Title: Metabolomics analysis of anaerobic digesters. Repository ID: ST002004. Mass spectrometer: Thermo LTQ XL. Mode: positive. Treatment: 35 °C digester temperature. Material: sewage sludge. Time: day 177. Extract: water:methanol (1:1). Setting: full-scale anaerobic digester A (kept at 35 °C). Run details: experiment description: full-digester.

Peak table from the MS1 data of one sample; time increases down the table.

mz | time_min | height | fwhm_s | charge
163.133 | 19.51 | 9.2e3 | 6 | -
165.965 | 19.51 | 9.0e3 | 19 | -
117.113 | 19.52 | 1.7e4 | 20 | -
167.110 | 19.52 | 7.6e3 | 30 | -
64.015 | 19.54 | 3.8e5 | 12 | -
146.093 | 19.54 | 1.8e4 | 14 | -
164.140 | 19.54 | 9.0e3 | 7 | -
77.071 | 19.55 | 1.9e4 | 31 | -
146.099 | 19.55 | 1.1e4 | 22 | -
268.099 | 19.55 | 9.1e3 | 6 | -
398.002 | 19.64 | 8.8e3 | 14 | -
364.091 | 19.66 | 1.9e4 | 11 | -
158.986 | 19.66 | 9.3e3 | 11 | -
378.322 | 19.67 | 8.5e3 | 18 | -
124.095 | 19.69 | 1.7e4 | 9 | -
104.107 | 19.69 | 1.1e4 | 38 | -
105.042 | 19.69 | 8.9e3 | 6 | -
524.305 | 19.70 | 9.1e3 | 9 | -
164.099 | 19.72 | 8.8e3 | 10 | -
83.060 | 19.72 | 8.2e3 | 18 | -
112.896 | 19.75 | 1.9e4 | 8 | -
81.988 | 19.76 | 4.2e4 | 58 | -
59.059 | 19.76 | 2.9e4 | 5 | -
88.075 | 19.78 | 5.7e4 | 196 | -
325.073 | 19.78 | 1.6e4 | 35 | -
286.106 | 19.78 | 1.3e4 | 29 | -
286.121 | 19.78 | 1.3e4 | 16 | -
151.096 | 19.78 | 1.1e4 | 11 | -
204.141 | 19.78 | 1.1e4 | 63 | -
200.027 | 19.78 | 1.0e4 | 12 | -
158.984 | 19.78 | 8.8e3 | 18 | -
328.320 | 19.78 | 7.9e3 | 8 | -
547.402 | 19.78 | 7.5e3 | 10 | -
109.076 | 19.79 | 8.8e3 | 49 | -
104.107 | 19.81 | 8.7e3 | 8 | -
138.938 | 19.82 | 1.2e4 | 37 | -
243.287 | 19.82 | 1.1e4 | 49 | -
655.379 | 19.82 | 7.3e3 | 4 | -
458.349 | 19.84 | 2.0e4 | 13 | -
98.975 | 19.84 | 1.8e4 | 18 | -
158.985 | 19.84 | 1.1e4 | 20 | -
289.113 | 19.84 | 8.6e3 | 18 | -
194.595 | 19.84 | 8.2e3 | 51 | -
146.093 | 19.85 | 1.7e4 | 18 | -
268.103 | 19.85 | 1.3e4 | 37 | -
261.131 | 19.85 | 1.0e4 | 11 | -
56.049 | 19.85 | 7.9e3 | 9 | -
104.992 | 19.87 | 1.3e4 | 31 | -
316.001 | 19.87 | 8.3e3 | 5 | -
87.091 | 19.88 | 7.9e3 | 21 | -
164.100 | 19.90 | 1.2e4 | 7 | -
200.018 | 19.90 | 1.1e4 | 16 | -
411.321 | 19.90 | 9.6e3 | 29 | -
302.305 | 19.90 | 9.4e3 | 23 | -
61.047 | 19.90 | 8.8e3 | 17 | -
164.104 | 19.93 | 2.6e4 | 18 | -
64.015 | 19.94 | 3.5e5 | 6 | -
124.087 | 19.94 | 1.1e4 | 20 | -
463.305 | 19.94 | 9.8e3 | 6 | -
503.376 | 19.96 | 7.9e3 | 8 | -
199.180 | 19.96 | 7.8e3 | 13 | -
105.042 | 19.97 | 1.4e4 | 7 | -
60.057 | 19.99 | 1.2e4 | 20 | -
286.121 | 20.00 | 1.4e4 | 16 | -
193.143 | 20.00 | 8.1e3 | 10 | -
268.097 | 20.02 | 2.2e4 | 6 | -
96.921 | 20.03 | 1.2e4 | 72 | -
151.096 | 20.03 | 8.0e3 | 23 | -
64.015 | 20.06 | 2.8e5 | 5 | -
164.106 | 20.06 | 7.7e4 | 11 | -
192.141 | 20.06 | 4.6e4 | 20 | -
112.895 | 20.06 | 2.5e4 | 75 | -
286.107 | 20.06 | 1.9e4 | 7 | -
286.121 | 20.06 | 1.6e4 | 17 | -
286.106 | 20.06 | 1.6e4 | 32 | -
164.120 | 20.06 | 1.4e4 | 13 | -
150.094 | 20.06 | 1.2e4 | 15 | -
158.985 | 20.06 | 1.1e4 | 17 | -
398.002 | 20.06 | 1.0e4 | 13 | -
419.276 | 20.08 | 1.7e4 | 32 | -
80.993 | 20.08 | 1.4e4 | 4 | -
222.005 | 20.08 | 1.3e4 | 37 | -
82.970 | 20.08 | 1.2e4 | 22 | -
200.027 | 20.08 | 1.1e4 | 19 | -
185.021 | 20.08 | 1.1e4 | 6 | -
289.112 | 20.08 | 8.1e3 | 5 | -
164.080 | 20.09 | 1.5e4 | 27 | -
164.140 | 20.09 | 1.4e4 | 11 | -
406.202 | 20.09 | 8.6e3 | 75 | -
217.049 | 20.09 | 8.6e3 | 13 | -
286.124 | 20.11 | 7.3e3 | 6 | -
64.015 | 20.14 | 3.3e5 | 4 | -
69.044 | 20.14 | 7.5e3 | 9 | -
268.097 | 20.15 | 2.2e4 | 13 | -
391.284 | 20.15 | 1.0e4 | 6 | -
139.990 | 20.15 | 9.4e3 | 13 | -
146.980 | 20.18 | 1.4e4 | 94 | -
98.975 | 20.18 | 1.3e4 | 16 | -
158.987 | 20.18 | 8.7e3 | 11 | -
164.140 | 20.20 | 1.0e4 | 16 | -
164.107 | 20.21 | 6.6e4 | 24 | -
164.122 | 20.21 | 9.5e3 | 4 | -
155.154 | 20.23 | 1.0e4 | 29 | -
64.015 | 20.24 | 3.5e5 | 13 | -
325.072 | 20.24 | 1.5e4 | 6 | -
503.376 | 20.26 | 9.0e3 | 13 | -
288.117 | 20.27 | 1.4e4 | 33 | -
524.306 | 20.27 | 1.2e4 | 5 | -
158.985 | 20.27 | 8.8e3 | 26 | -
140.001 | 20.29 | 2.6e5 | 4 | -
167.110 | 20.29 | 8.1e3 | 17 | -
165.109 | 20.30 | 2.5e5 | 10 | -
105.042 | 20.30 | 1.0e4 | 22 | -
326.070 | 20.32 | 8.3e3 | 12 | -
411.321 | 20.35 | 1.1e4 | 12 | -
183.047 | 20.35 | 1.1e4 | 31 | -
195.122 | 20.35 | 9.4e3 | 16 | -
325.072 | 20.36 | 1.2e4 | 5 | -
117.113 | 20.38 | 2.3e4 | 17 | -
114.091 | 20.38 | 1.6e4 | 47 | -
455.347 | 20.38 | 1.5e4 | 86 | -
166.114 | 20.38 | 1.4e4 | 20 | -
524.305 | 20.38 | 8.6e3 | 8 | -
325.072 | 20.41 | 1.1e4 | 6 | -
217.049 | 20.41 | 8.1e3 | 10 | -
164.099 | 20.42 | 1.3e4 | 34 | -
104.992 | 20.42 | 1.3e4 | 37 | -
378.321 | 20.42 | 8.9e3 | 15 | -
165.109 | 20.44 | 2.5e5 | 9 | -
112.895 | 20.44 | 2.2e4 | 35 | -
326.066 | 20.44 | 1.8e4 | 16 | -
124.087 | 20.44 | 9.8e3 | 16 | -
60.057 | 20.44 | 9.2e3 | 4 | -
286.106 | 20.45 | 1.6e4 | 30 | -
435.252 | 20.45 | 1.3e4 | 9 | -
164.118 | 20.47 | 1.9e4 | 10 | -
213.934 | 20.47 | 1.1e4 | 28 | -
109.076 | 20.47 | 7.9e3 | 9 | -
242.087 | 20.48 | 1.1e4 | 49 | -
81.044 | 20.48 | 8.9e3 | 31 | -
237.978 | 20.48 | 7.9e3 | 11 | -
81.988 | 20.51 | 3.2e4 | 22 | -
151.096 | 20.51 | 1.1e4 | 48 | -
411.322 | 20.51 | 9.9e3 | 22 | -
503.377 | 20.51 | 7.6e3 | 11 | -
83.060 | 20.53 | 1.3e4 | 8 | -
95.060 | 20.54 | 8.4e3 | 10 | -
64.015 | 20.55 | 3.2e5 | 14 | -
165.109 | 20.55 | 2.5e5 | 4 | -
241.000 | 20.55 | 1.4e4 | 5 | -
330.337 | 20.55 | 1.2e4 | 10 | -
289.113 | 20.55 | 1.0e4 | 49 | -
164.122 | 20.55 | 9.1e3 | 7 | -
325.071 | 20.58 | 1.7e4 | 16 | -
326.068 | 20.58 | 1.3e4 | 10 | -
104.107 | 20.58 | 1.2e4 | 13 | -
286.121 | 20.60 | 1.2e4 | 13 | -
200.018 | 20.60 | 7.6e3 | 24 | -
165.109 | 20.61 | 2.6e5 | 4 | -
114.893 | 20.61 | 1.1e4 | 23 | -
164.139 | 20.61 | 1.0e4 | 10 | -
158.985 | 20.61 | 8.5e3 | 16 | -
98.975 | 20.63 | 1.2e4 | 16 | -
463.305 | 20.63 | 8.7e3 | 5 | -
117.113 | 20.64 | 2.4e4 | 4 | -
302.305 | 20.64 | 1.1e4 | 22 | -
164.122 | 20.66 | 1.2e4 | 16 | -
140.001 | 20.67 | 2.2e5 | 22 | -
112.896 | 20.67 | 2.6e4 | 7 | -
192.141 | 20.69 | 5.2e4 | 48 | -
146.093 | 20.69 | 1.8e4 | 6 | -
358.368 | 20.69 | 1.5e4 | 13 | -
64.015 | 20.70 | 3.3e5 | 4 | -
131.081 | 20.72 | 8.3e3 | 10 | -
194.601 | 20.72 | 7.3e3 | 42 | -
114.091 | 20.73 | 1.2e4 | 18 | -
98.975 | 20.73 | 7.6e3 | 19 | -
165.109 | 20.75 | 2.5e5 | 7 | 1
138.938 | 20.75 | 1.1e4 | 39 | -
212.087 | 20.75 | 1.1e4 | 7 | -
480.280 | 20.75 | 9.5e3 | 17 | -
158.985 | 20.75 | 9.0e3 | 22 | -
124.087 | 20.78 | 8.8e3 | 12 | -
260.045 | 20.78 | 8.1e3 | 5 | -
287.117 | 20.79 | 1.1e5 | 86 | -
286.107 | 20.79 | 1.6e4 | 15 | -
146.099 | 20.79 | 1.0e4 | 90 | -
69.044 | 20.79 | 9.1e3 | 11 | -
240.999 | 20.79 | 8.5e3 | 14 | -
200.026 | 20.79 | 7.8e3 | 4 | -
193.143 | 20.79 | 7.7e3 | 12 | -
165.109 | 20.81 | 2.5e5 | 7 | -
286.120 | 20.81 | 1.6e4 | 30 | -
164.118 | 20.82 | 1.8e4 | 25 | -
503.376 | 20.82 | 1.0e4 | 9 | -
302.305 | 20.82 | 9.1e3 | 9 | -
109.076 | 20.82 | 7.3e3 | 8 | -
325.073 | 20.84 | 1.7e4 | 17 | -
166.116 | 20.84 | 7.9e3 | 8 | -
164.106 | 20.87 | 3.6e4 | 5 | -
146.094 | 20.87 | 1.8e4 | 10 | -
204.141 | 20.88 | 1.5e4 | 9 | -
242.087 | 20.93 | 1.1e4 | 60 | -
192.141 | 20.94 | 4.2e4 | 4 | -
306.263 | 20.94 | 1.2e4 | 9 | -
183.047 | 20.94 | 8.7e3 | 16 | -
104.992 | 20.96 | 1.0e4 | 29 | -
195.122 | 20.96 | 8.7e3 | 7 | -
164.107 | 20.97 | 6.3e4 | 13 | -
459.350 | 20.97 | 1.1e4 | 7 | -
200.026 | 20.97 | 7.5e3 | 17 | -
325.071 | 20.99 | 1.3e4 | 19 | -
164.102 | 21.02 | 2.7e4 | 5 | -
83.060 | 21.02 | 1.1e4 | 35 | -
139.990 | 21.02 | 8.6e3 | 58 | -
64.015 | 21.03 | 2.9e5 | 5 | -
118.086 | 21.03 | 4.3e4 | 49 | -
164.103 | 21.03 | 2.3e4 | 22 | -
146.093 | 21.03 | 1.5e4 | 16 | -
378.321 | 21.03 | 9.5e3 | 14 | -
56.049 | 21.03 | 8.0e3 | 7 | -
81.044 | 21.03 | 7.6e3 | 6 | -
192.141 | 21.06 | 4.4e4 | 6 | -
286.121 | 21.08 | 1.5e4 | 20 | -
165.109 | 21.09 | 2.6e5 | 5 | -
112.895 | 21.09 | 2.3e4 | 26 | -
164.106 | 21.15 | 7.7e4 | 6 | -
218.996 | 21.15 | 9.7e3 | 18 | -
212.086 | 21.15 | 9.6e3 | 9 | -
165.109 | 21.17 | 3.0e5 | 4 | -
140.001 | 21.17 | 1.6e5 | 11 | -
104.107 | 21.18 | 1.0e4 | 9 | -
117.113 | 21.20 | 2.3e4 | 13 | -
199.180 | 21.20 | 8.2e3 | 58 | -
164.091 | 21.21 | 7.6e3 | 14 | -
166.114 | 21.23 | 1.6e4 | 15 | -
64.015 | 21.27 | 3.1e5 | 8 | -
192.141 | 21.27 | 5.2e4 | 97 | -
326.067 | 21.27 | 1.4e4 | 16 | -
503.376 | 21.27 | 9.7e3 | 35 | -
164.124 | 21.27 | 7.3e3 | 10 | -
165.109 | 21.29 | 2.6e5 | 7 | -
287.117 | 21.29 | 1.0e5 | 27 | -
325.073 | 21.30 | 1.6e4 | 29 | -
124.095 | 21.30 | 9.9e3 | 8 | -
181.028 | 21.32 | 2.2e5 | 71 | -
59.059 | 21.32 | 2.3e4 | 5 | -
140.001 | 21.33 | 1.7e5 | 41 | -
263.178 | 21.33 | 7.3e3 | 6 | -
288.117 | 21.35 | 1.0e4 | 8 | -
124.087 | 21.35 | 8.5e3 | 34 | -
204.995 | 21.35 | 8.1e3 | 55 | -
268.097 | 21.36 | 2.0e4 | 18 | -
243.287 | 21.36 | 9.4e3 | 45 | -
95.060 | 21.38 | 8.4e3 | 5 | -
199.180 | 21.38 | 8.0e3 | 9 | -
287.117 | 21.39 | 8.6e4 | 11 | -
455.351 | 21.39 | 7.6e3 | 9 | -
165.107 | 21.41 | 1.6e4 | 17 | -
267.172 | 21.41 | 1.2e4 | 61 | -
138.938 | 21.41 | 9.3e3 | 25 | -
164.113 | 21.42 | 9.5e4 | 14 | -
286.108 | 21.42 | 1.2e4 | 13 | -
114.893 | 21.42 | 8.8e3 | 19 | -
164.125 | 21.45 | 8.9e3 | 6 | -
204.016 | 21.45 | 7.6e3 | 13 | -
217.104 | 21.45 | 7.4e3 | 12 | -
164.106 | 21.47 | 5.7e4 | 10 | -
281.189 | 21.47 | 8.4e3 | 7 | -
164.129 | 21.47 | 8.4e3 | 7 | -
80.993 | 21.47 | 8.3e3 | 21 | -
81.988 | 21.48 | 3.1e4 | 49 | -
218.033 | 21.48 | 3.1e4 | 39 | -
164.079 | 21.48 | 1.4e4 | 9 | -
406.202 | 21.48 | 1.1e4 | 42 | -
165.109 | 21.50 | 3.0e5 | 17 | -
358.368 | 21.50 | 1.3e4 | 31 | -
83.060 | 21.50 | 1.1e4 | 23 | -
60.057 | 21.50 | 9.9e3 | 42 | -
155.087 | 21.50 | 9.8e3 | 16 | -
64.015 | 21.51 | 2.7e5 | 13 | -
146.094 | 21.51 | 1.8e4 | 8 | -
356.352 | 21.51 | 8.9e3 | 14 | -
287.116 | 21.53 | 9.9e4 | 6 | -
112.895 | 21.53 | 2.3e4 | 11 | -
286.106 | 21.53 | 1.7e4 | 13 | -
326.068 | 21.53 | 1.3e4 | 35 | -
166.116 | 21.57 | 9.0e3 | 27 | -
118.086 | 21.59 | 6.3e4 | 32 | -
166.106 | 21.60 | 1.8e5 | 252 | -
178.125 | 21.60 | 2.5e4 | 102 | -
268.097 | 21.60 | 1.7e4 | 11 | -
165.109 | 21.62 | 2.9e5 | 9 | -
164.125 | 21.62 | 1.3e4 | 5 | -
164.097 | 21.62 | 1.0e4 | 14 | -
325.073 | 21.63 | 1.3e4 | 14 | -
547.402 | 21.63 | 1.0e4 | 4 | -
164.092 | 21.63 | 8.8e3 | 14 | -
164.140 | 21.65 | 1.5e4 | 32 | -
98.975 | 21.65 | 8.5e3 | 16 | -
328.321 | 21.68 | 8.7e3 | 10 | -
114.091 | 21.69 | 1.3e4 | 15 | -
151.096 | 21.71 | 9.7e3 | 20 | -
146.094 | 21.72 | 1.6e4 | 16 | -
60.044 | 21.74 | 4.1e5 | 7 | -
286.106 | 21.74 | 1.3e4 | 9 | -
507.328 | 21.74 | 1.3e4 | 29 | -
325.072 | 21.74 | 1.2e4 | 12 | -
167.110 | 21.75 | 1.2e4 | 18 | -
104.992 | 21.75 | 1.1e4 | 13 | -
287.117 | 21.78 | 1.0e5 | 32 | -
378.321 | 21.78 | 1.1e4 | 44 | -
164.123 | 21.78 | 9.8e3 | 10 | -
164.097 | 21.78 | 8.9e3 | 10 | -
289.113 | 21.78 | 8.8e3 | 11 | -
204.015 | 21.81 | 8.1e3 | 8 | -
164.106 | 21.83 | 8.3e4 | 8 | -
286.106 | 21.83 | 1.8e4 | 22 | -
286.122 | 21.83 | 1.4e4 | 5 | -
109.076 | 21.83 | 7.4e3 | 38 | -
247.209 | 21.85 | 8.3e3 | 21 | -
212.087 | 21.89 | 1.1e4 | 37 | -
104.992 | 21.89 | 7.5e3 | 7 | -
164.122 | 21.90 | 1.0e4 | 24 | -
503.376 | 21.90 | 7.5e3 | 8 | -
165.109 | 21.92 | 2.7e5 | 6 | -
114.091 | 21.94 | 1.8e4 | 40 | -
77.071 | 21.95 | 1.1e4 | 27 | -
547.402 | 21.95 | 8.9e3 | 19 | -
286.108 | 21.97 | 1.4e4 | 6 | -
243.287 | 21.98 | 7.8e3 | 8 | -
634.451 | 21.98 | 7.5e3 | 7 | -
183.047 | 21.98 | 7.4e3 | 19 | -
155.154 | 22.00 | 9.5e3 | 11 | -
64.015 | 22.01 | 2.9e5 | 8 | -
164.049 | 22.01 | 1.5e4 | 50 | -
124.086 | 22.01 | 8.3e3 | 28 | -
356.352 | 22.03 | 9.4e3 | 20 | -
164.140 | 22.03 | 9.1e3 | 8 | -
164.092 | 22.03 | 7.7e3 | 7 | -
165.109 | 22.04 | 3.2e5 | 26 | 1
140.001 | 22.04 | 1.3e5 | 34 | -
171.149 | 22.06 | 5.8e4 | 141 | -
158.996 | 22.06 | 2.8e4 | 32 | -
268.096 | 22.06 | 2.4e4 | 5 | -
194.117 | 22.07 | 1.5e4 | 19 | -
326.067 | 22.07 | 1.1e4 | 23 | -
77.004 | 22.07 | 8.5e3 | 14 | -
123.091 | 22.09 | 4.2e5 | 3 | -
288.117 | 22.09 | 1.3e4 | 13 | -
104.992 | 22.09 | 8.9e3 | 22 | -
195.122 | 22.09 | 8.8e3 | 28 | -
64.015 | 22.10 | 2.6e5 | 10 | -
104.107 | 22.10 | 1.3e4 | 16 | -
112.896 | 22.13 | 2.1e4 | 10 | -
146.094 | 22.13 | 1.9e4 | 14 | -
306.264 | 22.13 | 1.1e4 | 17 | -
146.099 | 22.15 | 1.2e4 | 50 | -
213.934 | 22.15 | 8.7e3 | 18 | -
200.023 | 22.16 | 3.1e5 | 39 | -
164.106 | 22.16 | 6.0e4 | 5 | -
164.140 | 22.18 | 1.4e4 | 9 | -
79.029 | 22.18 | 1.0e4 | 6 | -
459.351 | 22.18 | 8.8e3 | 36 | -
60.044 | 22.21 | 3.6e5 | 4 | -
164.118 | 22.21 | 1.9e4 | 8 | -
449.216 | 22.21 | 8.3e3 | 19 | -
287.116 | 22.22 | 9.1e4 | 6 | -
286.120 | 22.22 | 1.5e4 | 38 | -
124.095 | 22.22 | 1.2e4 | 11 | -
167.110 | 22.22 | 1.2e4 | 17 | -
199.180 | 22.22 | 8.3e3 | 5 | -
242.087 | 22.24 | 9.8e3 | 12 | -
391.284 | 22.24 | 8.9e3 | 78 | -
164.140 | 22.25 | 1.6e4 | 6 | -
281.189 | 22.27 | 1.1e4 | 30 | -
164.094 | 22.27 | 8.9e3 | 12 | -
59.059 | 22.28 | 3.0e4 | 21 | -
286.107 | 22.28 | 1.6e4 | 23 | -
123.091 | 22.30 | 4.2e5 | 14 | -
325.073 | 22.30 | 1.1e4 | 18 | -
56.049 | 22.30 | 7.4e3 | 19 | -
146.094 | 22.31 | 1.9e4 | 14 | -
164.140 | 22.33 | 1.5e4 | 4 | -
399.999 | 22.33 | 9.5e3 | 23 | -
146.093 | 22.34 | 1.6e4 | 14 | -
123.091 | 22.36 | 3.1e5 | 5 | -
326.067 | 22.36 | 1.1e4 | 23 | -
213.934 | 22.36 | 7.8e3 | 6 | -
199.180 | 22.36 | 7.6e3 | 8 | -
287.117 | 22.37 | 9.5e4 | 19 | -
263.178 | 22.37 | 9.4e3 | 48 | -
391.224 | 22.37 | 7.6e3 | 8 | -
66.149 | 22.39 | 8.1e3 | 51 | -
151.096 | 22.39 | 7.7e3 | 35 | -
288.116 | 22.40 | 9.5e3 | 17 | -
611.355 | 22.45 | 1.1e4 | 14 | -
482.404 | 22.46 | 8.9e3 | 22 | -
165.109 | 22.48 | 2.6e5 | 5 | -
164.113 | 22.48 | 7.4e4 | 17 | -
